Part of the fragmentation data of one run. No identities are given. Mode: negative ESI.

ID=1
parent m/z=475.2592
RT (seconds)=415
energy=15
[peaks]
- 475.2557=50
- 432.0998=13
- 431.2437=7
- 429.2499=9
- 425.4889=7
- 411.1632=8
- 409.2792=11
- 407.2733=100
- 403.1039=14
- 389.1078=8
- 389.0978=8
- 387.1257=8
- 387.1041=60
- 363.2863=13
- 341.1004=18
- 327.1153=9
- 324.9310=10
- 324.0742=12
- 313.0671=14
- 302.2391=8
- 301.1770=15
- 284.0208=8
- 280.7403=7
- 275.9502=9
- 230.9595=7
- 229.9498=8
- 212.0442=8
- 204.9952=9
- 186.9378=7
- 157.0099=6
- 149.0958=9
- 135.0813=7
- 128.0362=13
- 113.0250=32
- 102.9498=6
- 98.9531=10

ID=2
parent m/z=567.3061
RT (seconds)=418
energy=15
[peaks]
- 567.3065=100
- 550.3011=1
- 549.2914=2
- 523.3211=1
- 506.3131=2
- 505.3102=5
- 499.2849=1
- 498.2820=1
- 449.2845=1
- 433.2852=1
- 419.2742=1
- 393.2916=1
- 392.2838=4
- 391.2794=13
- 391.1970=1
- 373.2690=1
- 351.0508=1
- 175.0236=1
- 169.1235=1
- 113.0241=1
- 85.0306=2
- 75.0085=1

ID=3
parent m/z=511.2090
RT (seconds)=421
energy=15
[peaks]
- 493.2725=100
- 393.2593=36
- 334.1695=44
- 113.0245=66

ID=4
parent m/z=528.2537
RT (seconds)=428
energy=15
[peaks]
- 528.2530=61
- 449.3026=34
- 448.2994=100
- 404.3090=6

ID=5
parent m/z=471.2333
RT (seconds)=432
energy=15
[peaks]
- 471.2338=100
- 469.2777=1
- 454.7049=1
- 452.2023=1
- 431.0236=1
- 428.2490=1
- 413.1463=1
- 406.2605=4
- 405.2590=12
- 401.1002=1
- 398.1070=1
- 390.3375=1
- 367.2485=2
- 355.1499=1
- 345.1615=1
- 345.1522=1
- 332.4107=1
- 327.7319=1
- 325.2311=1
- 317.2257=1
- 295.2254=2
- 287.1969=1
- 271.2059=1
- 251.0761=1
- 227.8144=1
- 221.0835=1
- 200.9863=1
- 185.1544=1
- 175.0253=1
- 149.1015=1
- 145.1022=1
- 115.0325=1
- 100.9337=1
- 96.9604=10
- 88.9319=1
- 73.9256=1

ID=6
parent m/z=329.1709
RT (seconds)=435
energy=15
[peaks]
- 329.1711=100
- 313.2486=30
- 312.2229=32
- 288.2063=16
- 285.1858=47
- 285.1488=17
- 285.1108=24
- 272.0766=17
- 270.1624=19
- 268.1447=15
- 267.1364=15
- 267.0389=36
- 261.0835=32
- 236.1108=16
- 232.0836=16
- 230.0897=16
- 229.1432=45
- 228.0750=19
- 227.1403=30
- 225.2201=17
- 217.1224=18
- 201.1454=28
- 201.1134=20
- 199.1304=99
- 172.8655=15
- 171.1000=27
- 159.8910=18
- 154.1602=17
- 148.0535=19
- 143.8975=17
- 133.0677=18
- 129.9235=31
- 128.9097=18
- 127.9009=26
- 125.0600=17
- 118.9259=16

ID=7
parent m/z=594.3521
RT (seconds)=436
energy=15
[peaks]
- 594.3450=30
- 577.3003=42
- 577.1882=31
- 558.1531=28
- 531.7889=31
- 527.7693=20
- 504.2195=70
- 503.0080=27
- 502.2172=100
- 475.2158=21
- 455.2454=30
- 433.2711=27
- 420.2730=22
- 418.2568=24
- 417.9859=23
- 392.2833=20
- 384.7984=25
- 356.9847=23
- 351.9521=24
- 349.1573=22
- 347.2524=33
- 344.1104=30
- 335.0984=23
- 297.9177=24
- 243.1361=20
- 232.1353=24
- 209.0778=23
- 207.1383=30
- 194.0923=21
- 193.0360=30
- 154.9484=37
- 145.0300=45
- 126.9720=27
- 124.9330=22
- 116.9280=41
- 114.0259=37

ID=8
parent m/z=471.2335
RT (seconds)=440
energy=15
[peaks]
- 471.2330=100
- 96.9601=10
- 79.9588=1

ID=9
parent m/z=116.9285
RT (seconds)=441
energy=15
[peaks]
- 116.9286=15
- 100.6104=7
- 99.9256=100

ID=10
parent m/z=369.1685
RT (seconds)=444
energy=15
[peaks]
- 369.1682=100
- 351.2107=3
- 325.2312=2
- 311.1276=2
- 305.1945=2
- 302.0990=2
- 301.1043=6
- 296.0463=3
- 283.0928=3
- 277.1394=2
- 275.2068=3
- 259.1615=4
- 238.9812=2
- 228.9898=2
- 220.1465=2
- 214.8285=2
- 208.9953=2
- 205.1981=3
- 196.2262=4
- 195.1414=2
- 195.1344=2
- 192.8872=2
- 188.9414=2
- 187.1346=3
- 185.1127=3
- 183.0097=2
- 177.0160=2
- 170.0044=4
- 139.8561=3
- 126.1011=2
- 120.0458=3
- 118.9810=3
- 118.0373=3
- 100.9326=3
- 96.9595=17
- 77.0440=2

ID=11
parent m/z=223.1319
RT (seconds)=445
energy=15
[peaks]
- 223.1306=34
- 208.1091=5
- 196.1398=16
- 195.1370=94
- 183.1359=8
- 167.0664=22
- 166.0623=94
- 152.0436=8
- 151.0391=100
- 149.0089=13
- 138.0676=6
- 128.9947=5
- 123.0441=9
- 96.9586=7

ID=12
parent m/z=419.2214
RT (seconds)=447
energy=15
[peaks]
- 419.2228=65
- 402.2175=70
- 377.0929=48
- 375.2088=75
- 373.0657=48
- 355.2413=46
- 351.2107=46
- 351.1899=48
- 351.1168=57
- 345.1449=52
- 337.0379=88
- 335.1821=52
- 312.8375=73
- 311.2396=84
- 305.0757=45
- 297.9774=52
- 285.2016=68
- 285.1633=100
- 274.0331=52
- 253.1432=98
- 213.1465=50
- 208.8690=46
- 200.9675=52
- 199.0047=70
- 197.1888=70
- 193.0086=46
- 161.0591=55
- 153.0215=64
- 143.0489=46
- 130.0903=63
- 121.0251=63
- 113.0269=68
- 96.9597=64
- 79.9560=91
- 68.9982=63
- 57.9477=48

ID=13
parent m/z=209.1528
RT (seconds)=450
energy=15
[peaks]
- 209.1535=100
- 196.0550=15
- 193.0497=40
- 191.0639=37
- 182.0322=32
- 155.1062=38
- 150.9149=29
- 149.9173=23

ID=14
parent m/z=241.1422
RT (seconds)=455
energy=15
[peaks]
- 208.0390=23
- 197.1910=29
- 197.1545=79
- 189.0944=37
- 184.1773=14
- 179.1434=22
- 171.1372=44
- 152.9114=17
- 151.9136=37
- 150.9148=82
- 147.0349=36
- 141.1272=14
- 141.0454=22
- 132.9035=13
- 116.9279=100
- 100.8649=16
- 76.9700=36
- 53.9781=14

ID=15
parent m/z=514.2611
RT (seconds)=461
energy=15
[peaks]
- 514.2661=35
- 514.2550=31
- 434.3112=17
- 433.3081=100
- 432.3061=48
- 390.3227=7
- 389.3208=11
- 361.1574=5
- 236.1021=5
- 221.1542=10
- 167.1441=4

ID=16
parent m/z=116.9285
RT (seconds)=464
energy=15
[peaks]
- 116.9282=73
- 100.9257=16
- 100.0249=17
- 99.9277=100
- 87.0043=7

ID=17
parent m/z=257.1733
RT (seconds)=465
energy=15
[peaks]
- 238.9950=17
- 233.9679=18
- 228.2194=16
- 228.0500=41
- 226.1415=25
- 225.0901=17
- 220.8573=18
- 213.1845=17
- 212.0567=13
- 211.0518=32
- 198.0531=100
- 197.1816=10
- 197.0465=25
- 196.1775=15
- 195.1796=24
- 195.1724=15
- 185.8542=16
- 174.9760=15
- 170.0614=12
- 168.8621=13
- 167.8612=25
- 167.1432=44
- 118.0279=24
- 116.9303=37
- 116.9264=13
- 114.9347=10
- 98.9574=13

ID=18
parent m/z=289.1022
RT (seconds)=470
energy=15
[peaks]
- 277.0570=29
- 274.0659=29
- 273.1474=61
- 273.1402=31
- 262.0547=43
- 261.0578=67
- 260.1295=30
- 256.0593=27
- 246.1662=30
- 246.0352=41
- 245.9992=53
- 244.9991=57
- 243.2005=27
- 243.1887=93
- 235.1196=27
- 231.1353=31
- 229.9969=39
- 220.1420=43
- 218.9820=27
- 217.1578=37
- 215.1045=30
- 211.1095=86
- 207.0665=100
- 204.1519=21
- 199.8481=23
- 193.0837=27
- 193.0508=33
- 192.1420=31
- 185.0567=27
- 180.9533=21
- 166.9957=30
- 158.1982=41
- 151.1109=27
- 122.0357=50
- 96.9596=100
- 80.9670=24

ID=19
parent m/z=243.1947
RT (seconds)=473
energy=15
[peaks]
- 243.1944=100
- 228.1671=22
- 214.9992=19
- 197.1892=35
- 170.8910=15
- 156.0666=27
- 116.9296=14

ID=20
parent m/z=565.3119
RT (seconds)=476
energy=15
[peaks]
- 565.3132=100
- 548.8942=22
- 520.1677=39
- 507.3174=37
- 480.9282=34
- 453.2474=31
- 452.0872=22
- 427.2079=26
- 407.2698=30
- 393.0707=21
- 383.1744=27
- 351.2143=34
- 337.9972=40
- 326.1050=34
- 322.0832=25
- 311.0893=33
- 299.1284=29
- 283.2620=81
- 282.2510=28
- 281.2446=23
- 276.9867=22
- 273.1439=20
- 257.7970=32
- 239.2005=86
- 234.8520=21
- 222.0675=46
- 208.0359=22
- 193.1562=25
- 165.9980=21
- 150.9148=20
- 131.0338=26
- 119.0359=43
- 99.9252=25
- 96.9617=23
- 89.0265=24
- 85.0280=30

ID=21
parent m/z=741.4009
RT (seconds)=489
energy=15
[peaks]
- 741.3997=100
- 724.2754=15
- 723.3676=13
- 707.8889=11
- 681.4551=11
- 652.2714=12
- 636.6479=14
- 629.0588=20
- 619.0266=25
- 606.9082=12
- 552.2903=11
- 534.1456=19
- 522.0266=19
- 474.6628=12
- 469.0742=14
- 402.7115=13
- 355.1866=12
- 336.0703=18
- 303.2123=23
- 300.8111=13
- 268.2378=34
- 267.2291=10
- 259.1826=21
- 255.2341=29
- 215.8554=22
- 199.8659=12
- 180.9661=17
- 145.0511=35
- 143.0391=11
- 131.0352=30
- 116.9289=30
- 112.9859=17
- 101.0253=14
- 87.0453=14
- 73.8898=13
- 73.0296=14

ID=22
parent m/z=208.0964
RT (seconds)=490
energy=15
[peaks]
- 208.0949=100
- 193.0696=20
- 192.0704=11
- 178.0956=14
- 165.0402=28
- 164.9936=10
- 164.0790=11
- 163.0758=38
- 161.9055=17
- 153.0087=12
- 149.0519=16
- 148.0506=13

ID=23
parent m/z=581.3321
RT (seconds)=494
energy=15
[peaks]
- 568.1046=45
- 563.9958=58
- 563.1389=47
- 552.3388=61
- 537.3123=30
- 515.2910=28
- 475.0016=38
- 464.2711=39
- 456.1202=39
- 450.1955=36
- 445.9076=36
- 394.0478=39
- 386.9153=30
- 330.0116=34
- 315.2538=34
- 299.1568=29
- 299.1357=38
- 278.7799=39
- 276.9579=32
- 260.9729=37
- 254.2187=74
- 253.2138=100
- 243.1973=36
- 239.8339=38
- 226.0414=28
- 225.1828=28
- 217.7965=36
- 187.1339=28
- 171.1415=36
- 171.1024=38
- 119.0299=60
- 118.9225=37
- 116.9307=32
- 100.9345=42
- 100.8782=78
- 73.0297=28

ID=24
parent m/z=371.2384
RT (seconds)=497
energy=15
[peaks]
- 371.2376=100
- 353.3155=64
- 327.2689=30
- 327.2529=41
- 327.2411=39
- 327.2292=39
- 327.2114=64
- 327.1972=49
- 314.9915=37
- 313.2347=29
- 313.0683=85
- 308.0167=30
- 305.2023=51
- 299.0981=37
- 293.0132=33
- 280.0726=29
- 253.0871=30
- 240.0436=40
- 229.1783=36
- 215.1649=30
- 215.1591=36
- 211.8583=27
- 200.9884=27
- 199.1709=41
- 195.9721=56
- 183.1753=71
- 182.1619=38
- 176.8569=27
- 159.0647=37
- 157.1239=41
- 117.9281=63
- 117.0725=41
- 113.9522=95
- 96.9589=59
- 95.0473=31
- 59.0142=49

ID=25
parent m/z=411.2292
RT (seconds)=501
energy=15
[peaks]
- 317.2569=4
- 316.2527=23
- 315.2501=100
- 297.2386=16

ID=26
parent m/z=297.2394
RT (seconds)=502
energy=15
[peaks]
- 297.2396=100
- 285.1413=5
- 282.2141=4
- 281.2105=3
- 279.2325=7
- 272.1414=3
- 268.1230=4
- 255.2317=3
- 255.1957=11
- 253.0952=3
- 251.1987=5
- 238.2202=6
- 237.2271=2
- 237.2206=10
- 235.2044=4
- 229.1718=4
- 213.1465=3
- 213.0539=4
- 209.1874=3
- 199.0252=5
- 197.0232=5
- 187.1324=5
- 183.1753=7
- 183.1368=5
- 183.0097=6
- 173.1355=3
- 172.0847=11
- 171.1033=7
- 169.1228=8
- 159.0256=3
- 156.0558=3
- 155.9891=3
- 154.1942=3
- 119.0447=4
- 109.0645=3
- 99.9250=3

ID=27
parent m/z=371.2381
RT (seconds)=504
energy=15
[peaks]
- 371.2362=55
- 358.1519=44
- 353.1347=49
- 345.2192=41
- 328.2534=48
- 326.1781=46
- 309.9759=34
- 309.2409=48
- 305.1774=100
- 299.1608=43
- 297.1137=38
- 255.0444=36
- 249.0790=39
- 243.1981=89
- 241.1778=61
- 236.1031=34
- 234.8357=48
- 227.1014=46
- 225.1443=46
- 197.1521=43
- 192.1440=52
- 171.1365=41
- 164.0359=39
- 163.1163=48
- 158.9715=54
- 150.9870=44
- 141.1296=43
- 136.0866=46
- 116.9289=36
- 102.9584=39
- 101.9326=49
- 101.0627=36
- 100.9331=71
- 84.9410=39
- 83.0516=39
- 70.0526=34

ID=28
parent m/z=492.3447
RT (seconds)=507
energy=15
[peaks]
- 476.1786=19
- 464.2211=23
- 451.2100=27
- 451.0407=24
- 450.2238=24
- 449.2507=21
- 448.1573=14
- 447.1165=14
- 447.0172=16
- 444.1054=17
- 416.3381=30
- 415.1446=15
- 382.2250=18
- 374.0275=15
- 371.7243=24
- 363.0927=17
- 359.0091=22
- 353.1710=25
- 350.6988=15
- 345.2343=16
- 339.2528=18
- 335.1423=23
- 333.1640=16
- 331.0393=38
- 328.3286=33
- 269.2423=18
- 268.1409=19
- 265.1815=19
- 255.2319=43
- 238.8362=15
- 229.1798=52
- 223.8411=19
- 163.9736=19
- 116.9296=100
- 111.0086=13
- 99.9274=42

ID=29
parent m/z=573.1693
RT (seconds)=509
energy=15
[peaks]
- 573.1696=100
- 544.1579=1
- 543.1562=2
- 538.1661=1
- 510.2060=4
- 510.1974=2
- 509.2007=19
- 509.1905=5
- 481.1920=1
- 480.1962=7
- 480.1860=2
- 479.1888=12
- 438.1624=1
- 387.0406=1
- 329.1870=6
- 242.9801=6
- 179.0130=1
- 149.0000=9
- 80.9737=1
- 78.9574=1

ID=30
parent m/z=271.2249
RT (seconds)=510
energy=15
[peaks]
- 271.2247=100
- 256.1953=3
- 255.0488=6
- 254.0528=7
- 253.2121=7
- 253.1496=4
- 253.0516=3
- 231.1373=3
- 227.1667=8
- 226.0419=6
- 225.2226=2
- 204.9014=4
- 199.8477=3
- 191.1332=6
- 183.1771=16
- 179.1410=9
- 176.0126=4
- 174.0978=3
- 168.1156=7
- 156.0573=3
- 151.1158=3
- 139.1177=8
- 122.0230=3
- 117.9260=3
- 116.9291=11
- 99.9269=3

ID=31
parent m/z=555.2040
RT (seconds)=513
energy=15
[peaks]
- 520.0903=54
- 511.3215=39
- 510.3685=35
- 506.3142=43
- 489.3057=44
- 472.6787=70
- 432.8492=37
- 429.0083=35
- 427.0447=56
- 405.2742=39
- 398.0158=44
- 392.1071=70
- 366.1571=46
- 353.2218=39
- 353.1587=44
- 343.0485=43
- 340.0366=70
- 339.8037=54
- 333.2160=48
- 333.1881=100
- 330.0284=48
- 314.2589=41
- 304.7904=72
- 301.1428=52
- 279.2289=54
- 272.0175=69
- 266.1822=35
- 248.0411=35
- 244.0579=83
- 216.8522=50
- 203.0280=56
- 174.8586=33
- 165.0289=39
- 111.0469=44
- 106.9294=37
- 62.0866=63

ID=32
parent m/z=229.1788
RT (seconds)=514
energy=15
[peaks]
- 218.0963=77
- 190.0961=58
- 189.0568=92
- 183.1784=92
- 177.0728=100
- 159.0428=96
- 99.9260=69
- 78.9224=99

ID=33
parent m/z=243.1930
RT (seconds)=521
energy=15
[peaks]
- 243.1917=8
- 198.1928=31
- 197.1891=100
- 196.8763=9
- 171.8362=10
- 101.9255=18
- 98.8961=18
- 96.9598=9

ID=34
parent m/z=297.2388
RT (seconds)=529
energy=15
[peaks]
- 297.2386=100
- 280.2292=4
- 279.2283=16
- 267.2337=4
- 255.2292=7
- 197.1574=7
- 197.1517=30
- 186.1200=5
- 185.1165=81
- 183.1369=8

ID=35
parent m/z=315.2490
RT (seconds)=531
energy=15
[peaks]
- 315.2495=100
- 313.2338=8
- 298.2410=2
- 297.2405=10
- 297.1942=2
- 296.2271=3
- 275.1161=4
- 274.7781=3
- 273.1409=2
- 272.2255=2
- 271.2131=5
- 269.2106=4
- 254.2177=2
- 244.1990=3
- 240.2552=4
- 233.1496=3
- 229.1580=4
- 227.1600=3
- 211.2047=2
- 211.1097=2
- 204.0654=2
- 200.8460=4
- 199.8521=3
- 172.1039=2
- 171.0993=3
- 166.9919=2
- 161.0941=3
- 155.1437=4
- 151.0249=3
- 149.0988=2
- 133.0663=3
- 127.1092=2
- 120.0252=2
- 118.9268=4
- 114.9328=3
- 101.9316=5

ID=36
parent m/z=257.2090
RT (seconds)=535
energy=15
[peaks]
- 257.2077=41
- 243.1925=6
- 218.9846=10
- 212.2073=7
- 211.2040=100
- 200.1702=6
- 199.1740=18
- 198.1905=12
- 189.0548=23
- 146.0079=9
- 117.9336=7
- 117.9271=19
- 117.1420=14
- 117.1362=9
- 116.9299=69
- 116.9259=34
- 101.9312=24
- 99.9270=8
- 99.9226=7

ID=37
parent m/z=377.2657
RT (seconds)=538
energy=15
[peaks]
- 377.2696=27
- 363.2448=21
- 350.1870=28
- 350.1739=41
- 337.2686=54
- 335.2891=77
- 331.1869=40
- 320.1920=31
- 319.0901=32
- 318.1649=26
- 312.7621=36
- 305.0909=37
- 299.2563=77
- 297.2418=21
- 296.2285=100
- 292.9322=62
- 289.0863=32
- 287.2360=32
- 263.1933=27
- 259.7831=26
- 240.8314=94
- 239.8358=28
- 238.8383=46
- 235.0620=37
- 221.1899=39
- 205.1496=68
- 205.1181=22
- 189.1229=37
- 183.8541=32
- 168.1038=37
- 151.0272=31
- 141.0891=33
- 115.9187=58
- 106.0046=44
- 99.9245=30
- 78.0023=23

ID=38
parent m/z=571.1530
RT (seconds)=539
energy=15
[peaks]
- 571.1516=100
- 556.1356=4
- 556.1216=3
- 555.1121=3
- 535.9233=2
- 512.2732=2
- 510.2032=3
- 509.2033=9
- 509.1927=3
- 482.9642=2
- 480.1850=2
- 479.1885=4
- 472.1118=2
- 462.1411=2
- 391.2242=2
- 373.2294=4
- 367.1098=2
- 347.0305=1
- 307.8778=2
- 304.9801=2
- 295.1252=2
- 286.2995=1
- 284.2183=2
- 276.9884=2
- 261.1238=2
- 256.2313=2
- 241.1764=3
- 241.0092=3
- 235.1692=2
- 213.1854=3
- 199.8488=2
- 179.0093=2
- 163.1075=1
- 149.0002=8
- 122.0266=2
- 78.9585=1

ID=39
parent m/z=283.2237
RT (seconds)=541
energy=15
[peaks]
- 283.2272=100
- 265.2116=51
- 255.2363=9
- 255.0508=10
- 241.2174=25
- 241.1743=26
- 240.2395=21
- 240.1995=12
- 239.2375=18
- 239.2000=11
- 239.0786=18
- 239.0685=16
- 238.9887=19
- 238.8388=22
- 237.2199=13
- 219.1043=19
- 211.2049=36
- 198.0306=13
- 197.1902=13
- 197.0219=14
- 195.0784=9
- 188.0474=14
- 185.0226=14
- 184.0134=14
- 183.0114=16
- 166.9939=10
- 155.9976=21
- 150.9007=16
- 143.0512=17
- 142.9193=22
- 141.1274=14
- 128.9968=13
- 119.0490=10
- 116.9258=15
- 89.0260=11
- 79.9604=12

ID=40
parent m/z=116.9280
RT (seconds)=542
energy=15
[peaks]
- 116.9280=39
- 101.9255=6
- 101.0931=5
- 100.9253=12
- 100.1256=5
- 99.9257=100

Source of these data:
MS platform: Waters SYNAPT G2-S
